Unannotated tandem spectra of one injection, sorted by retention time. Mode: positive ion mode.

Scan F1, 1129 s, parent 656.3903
288.114 18
324.150 22
325.156 31
357.147 17
429.278 16
596.395 50
597.398 18
626.394 76
627.396 25
656.392 100

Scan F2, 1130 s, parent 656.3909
324.150 21
325.157 24
327.175 15
339.289 15
596.396 47
597.399 17
603.532 15
626.393 67
627.397 20
656.392 100

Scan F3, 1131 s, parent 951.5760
262.214 8
278.209 7
293.221 7
336.110 8
337.117 6
364.143 9
365.149 10
366.156 7
949.585 8
951.577 100

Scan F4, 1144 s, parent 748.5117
86.060 7
99.080 7
117.091 9
157.122 9
607.529 18
608.535 8
746.031 17
746.161 9
746.536 21
748.513 100

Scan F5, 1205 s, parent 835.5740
81.030 3
117.090 4
157.121 10
833.099 16
833.595 22
833.890 15
835.575 100

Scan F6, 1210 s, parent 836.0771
99.081 5
157.123 7
833.094 19
833.557 11
833.596 18
833.889 11
834.104 13
834.222 10
834.556 4
836.076 100

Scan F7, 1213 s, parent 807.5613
81.031 4
101.095 4
117.091 9
804.537 9
805.083 17
805.586 24
807.561 100

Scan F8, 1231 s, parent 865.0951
81.031 4
157.122 13
862.120 19
862.620 19
863.120 15
865.099 100

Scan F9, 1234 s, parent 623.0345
115.087 58
540.005 30
623.030 100

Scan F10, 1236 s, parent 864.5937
81.031 4
99.080 6
157.122 9
862.119 19
862.618 19
864.597 100

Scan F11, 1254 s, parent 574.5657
254.249 19
267.279 43
268.282 9
293.295 5
295.311 5
308.295 17
309.299 3
321.326 37
322.330 7
574.566 100

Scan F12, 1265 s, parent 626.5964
70.066 4
115.087 12
306.280 16
308.295 12
319.312 38
320.314 8
321.326 42
322.330 6
598.364 3
626.597 100

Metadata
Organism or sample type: Burkholderia cenocepacia
Acquired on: impact II
Preparation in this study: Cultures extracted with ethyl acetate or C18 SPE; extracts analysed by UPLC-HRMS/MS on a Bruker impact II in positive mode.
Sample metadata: medium: M9 minimal medium; method: positive mode, impact II; strain: K56-2; genotype: hmgA mutant (pyomelanin-producing); extract: ethyl acetate
Dataset: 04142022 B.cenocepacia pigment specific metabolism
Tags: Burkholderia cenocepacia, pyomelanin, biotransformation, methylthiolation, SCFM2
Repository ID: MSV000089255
